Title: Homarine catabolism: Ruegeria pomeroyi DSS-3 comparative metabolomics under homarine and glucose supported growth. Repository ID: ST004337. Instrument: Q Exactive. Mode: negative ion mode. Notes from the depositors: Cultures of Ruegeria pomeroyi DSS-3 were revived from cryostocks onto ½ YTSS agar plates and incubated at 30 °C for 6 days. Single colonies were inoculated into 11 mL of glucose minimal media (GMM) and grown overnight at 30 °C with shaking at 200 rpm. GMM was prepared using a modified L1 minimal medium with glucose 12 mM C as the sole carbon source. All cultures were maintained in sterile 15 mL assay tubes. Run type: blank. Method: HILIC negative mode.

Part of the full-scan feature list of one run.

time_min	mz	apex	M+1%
11.67	107.0351	8.3e5	5
11.69	146.0448	1.1e7	6
11.69	128.0342	1.4e6	7
11.69	102.0548	1.3e6	4
11.70	168.0269	4.9e5	-
11.70	320.0110	4.1e5	13
11.72	61.9871	1.6e6	-
11.75	500.2021	3.8e5	-
11.87	353.1491	4.2e6	1
11.87	416.1446	3.5e5	-
11.89	61.9871	1.4e6	-
11.89	352.1457	5.4e5	-
11.90	95.9789	7.3e5	-
11.90	343.9947	5.8e5	16
12.04	83.0238	6.8e5	-
12.11	96.9762	5.2e5	-
12.14	61.9870	1.5e6	-
12.31	61.9870	1.4e6	-
12.32	121.0432	5.4e6	4
12.32	117.0181	4.1e5	-
12.42	171.0152	7.0e5	-
12.42	81.0445	5.9e5	-
12.44	109.0395	6.7e5	-
12.44	83.0238	6.6e5	-
12.44	145.0509	3.8e5	-
12.46	107.0351	8.3e5	6
12.49	80.9639	5.1e5	-
12.54	61.9870	1.3e6	-
12.70	352.1457	4.9e5	-
12.71	353.1490	3.3e6	-
12.81	80.9639	6.9e5	-
12.88	165.0184	8.4e5	8
12.89	61.9870	1.2e6	-
12.94	133.0131	1.6e6	6
13.04	83.0238	6.4e5	-
13.11	61.9870	1.2e6	-
13.19	132.0556	4.5e5	-
13.21	83.0238	5.5e5	-
13.33	95.9789	4.0e5	-
13.35	107.0350	1.1e6	-
13.35	109.0395	9.0e5	-
13.35	83.0238	9.0e5	-
13.35	132.0556	5.8e5	10
13.35	81.0445	5.5e5	-
13.35	145.0509	4.7e5	-
13.35	90.9701	3.7e5	-
13.45	80.9639	5.1e5	-
13.54	95.9789	3.6e5	-
13.56	109.0395	5.1e5	-
13.69	171.9904	4.8e5	-
13.80	90.9701	4.2e5	-
13.83	109.0395	7.0e5	-
14.06	106.0398	2.8e6	-
14.06	145.0509	4.7e5	16
14.08	140.9763	4.4e6	-
14.09	95.9829	2.4e6	-
14.13	88.9867	1.8e6	-
14.14	97.9581	2.8e6	-
14.16	118.9409	9.5e5	-
14.16	136.9390	4.3e5	-
14.17	62.9961	5.5e6	-
14.17	80.9639	1.1e6	-
14.19	107.0350	1.3e6	-
14.19	314.8768	6.5e5	-
14.19	96.9761	5.6e5	-
14.19	131.0352	5.2e5	-
14.20	176.9161	9.1e5	-
14.20	96.7119	5.8e5	-
14.20	97.2065	5.3e5	-
14.20	61.1154	4.6e5	-
14.20	330.8416	3.6e5	-
14.22	96.9588	5.0e8	0
14.22	194.9268	7.9e7	0
14.22	61.9955	6.8e6	-
14.22	97.9582	4.2e6	-
14.22	216.9089	1.9e6	-
14.22	75.0075	1.0e6	-
14.22	292.8948	7.3e5	-
14.22	112.9844	5.7e5	-
14.22	226.8219	4.2e5	-
14.23	195.9263	1.3e6	-
14.23	314.8643	7.3e5	-
14.23	216.8964	3.9e5	-
14.25	79.9560	1.9e6	-
14.25	132.0556	8.2e5	-
14.25	81.0445	7.1e5	-
14.25	283.2642	5.1e5	-
14.25	254.8942	4.3e5	-
14.26	96.9410	6.1e5	-
14.29	61.9952	7.5e6	-
14.29	88.0027	6.8e5	-
14.31	61.9871	1.4e6	-
14.31	61.0005	4.9e5	-
14.31	95.9789	4.0e5	-
14.33	65.0133	5.4e5	-
14.41	106.0398	5.2e6	6
14.41	107.0351	2.2e6	6
14.41	109.0395	1.5e6	-
14.41	83.0238	1.5e6	-
14.41	132.0556	9.9e5	-
14.41	145.0510	9.6e5	-
14.41	91.0289	8.6e5	-
14.41	65.0132	5.9e5	-
14.41	92.0242	5.4e5	-
14.41	68.0130	5.3e5	-
14.41	148.0506	4.6e5	-
14.41	82.0286	4.6e5	-
14.41	136.0505	4.5e5	-
14.41	120.0556	4.5e5	-
14.41	163.0616	4.4e5	-
14.41	66.0085	4.2e5	-
14.41	134.0349	4.1e5	-
14.41	131.0353	4.0e5	-
14.41	122.0349	3.9e5	-
14.44	174.9366	1.6e6	-
14.52	94.9793	5.5e6	-
14.56	107.0351	7.4e5	-
14.71	83.0238	7.7e5	-
14.72	107.0351	1.1e6	-
14.79	172.9571	9.9e5	-
14.81	90.9701	4.1e5	-
14.84	116.9273	4.6e5	-
14.89	109.0395	8.6e5	-
14.89	132.0556	7.4e5	-
14.89	83.0238	7.1e5	-
14.89	91.0289	5.5e5	-
14.91	61.9871	1.2e6	-
14.91	81.0445	5.2e5	-
14.92	96.9588	1.6e7	-
14.92	98.9546	8.2e5	-
14.99	61.9870	9.6e5	-
15.03	61.9871	9.2e5	-
15.05	109.0395	4.8e5	-
15.11	83.0238	5.8e5	-
15.18	83.0238	7.0e5	-
15.31	132.0556	5.3e5	-
15.45	61.9870	9.0e5	-
15.45	75.0075	3.7e5	-
15.54	61.9870	7.9e5	-
15.59	90.9701	4.9e5	-
15.78	109.0395	8.2e5	7
15.78	91.0289	4.9e5	7
15.79	83.0238	8.8e5	-
15.81	90.9701	5.2e5	-
15.86	61.9871	9.1e5	-
15.86	80.9639	5.8e5	-
15.97	90.9701	5.0e5	-
16.00	116.9273	8.3e5	-
16.01	83.0238	9.3e5	-
16.01	91.0289	6.0e5	-
16.11	90.9701	4.9e5	-
16.16	83.0238	9.0e5	-
16.19	96.9588	7.1e5	-
16.24	132.0556	7.4e5	-
16.24	80.9639	6.6e5	-
16.33	96.9588	6.1e5	-
16.33	74.9925	3.8e5	-
16.35	61.9870	1.1e6	-
16.35	116.9273	7.9e5	-
16.35	75.0075	3.6e5	-
16.36	83.0238	9.7e5	-
16.39	90.9701	5.7e5	-
16.42	109.0395	1.1e6	-
16.42	81.0445	5.2e5	7
16.42	136.0505	3.6e5	8
16.50	116.9273	7.0e5	-
16.52	83.0238	9.6e5	-
16.52	76.9687	3.8e5	-
16.55	74.9925	3.9e5	-
16.57	96.9588	5.2e5	-
16.58	83.0238	7.7e5	-
16.60	76.9688	4.2e5	-
16.74	83.0238	7.6e5	-
16.79	81.0445	4.8e5	-
16.82	83.0238	1.0e6	-
16.93	107.0351	1.3e6	5
16.93	132.0556	8.4e5	-
16.93	91.0289	5.7e5	5
16.93	92.0241	4.2e5	-
16.96	96.9588	2.2e6	-
16.96	61.9870	1.9e6	-
16.96	90.9701	6.8e5	-
16.96	74.9925	4.3e5	-
16.99	132.0556	4.8e5	-
17.04	83.0238	8.3e5	-
17.20	96.9588	4.6e5	-
17.25	83.0238	8.7e5	-
17.28	74.9925	4.3e5	-
17.30	61.9871	8.9e5	-
17.30	80.9639	5.1e5	-
17.31	83.0238	8.7e5	-
17.39	74.9925	4.1e5	-
17.41	96.9588	4.2e5	-
17.42	109.0395	8.7e5	-
17.42	83.0238	6.5e5	-
17.50	90.9701	6.4e5	-
17.55	61.9870	7.3e5	-
17.68	83.0238	1.0e6	3
17.68	91.0289	5.3e5	-
17.69	61.9870	7.6e5	-
